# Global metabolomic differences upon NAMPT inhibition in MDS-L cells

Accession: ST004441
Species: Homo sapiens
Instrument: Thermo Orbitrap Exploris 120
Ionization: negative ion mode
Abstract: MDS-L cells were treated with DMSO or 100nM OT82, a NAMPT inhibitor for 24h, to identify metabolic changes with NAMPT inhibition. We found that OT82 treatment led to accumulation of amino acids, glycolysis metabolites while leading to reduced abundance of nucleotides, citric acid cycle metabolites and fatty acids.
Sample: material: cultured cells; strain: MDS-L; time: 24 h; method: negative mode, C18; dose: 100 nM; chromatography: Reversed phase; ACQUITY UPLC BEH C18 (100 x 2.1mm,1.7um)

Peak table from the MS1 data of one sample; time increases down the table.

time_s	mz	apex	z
210	116.963	4.8e4	-
210	96.009	3.6e4	-
210	487.268	3.5e4	-
210	401.141	3.4e4	-
210	189.077	2.9e4	-
210	702.597	6.9e4	-
210	654.462	4.4e4	-
210	173.118	3.5e4	-
210	731.436	2.6e4	-
211	83.025	1.3e5	-
211	677.550	1.3e5	-
211	240.081	7.0e4	-
211	311.981	4.8e4	-
211	749.532	3.7e4	-
211	300.098	3.6e4	-
211	276.058	3.2e4	-
211	222.121	3.0e4	-
211	198.932	1.3e5	-
211	95.952	4.6e4	-
211	116.952	3.7e4	-
211	285.098	3.5e4	-
211	723.516	3.4e4	-
211	171.831	4.7e4	-
211	201.113	4.3e4	-
211	116.905	4.2e4	-
211	755.527	2.7e4	-
211	155.035	2.9e4	-
211	365.137	2.8e4	-
212	158.912	4.2e4	-
212	739.511	2.9e4	-
212	168.989	8.6e4	-
212	792.576	4.1e4	-
212	207.012	3.6e4	-
212	885.549	3.4e4	-
212	261.098	3.4e4	-
212	317.124	2.8e4	-
212	116.896	2.6e4	-
212	242.176	2.6e4	-
212	143.021	2.5e4	-
212	99.926	3.4e5	-
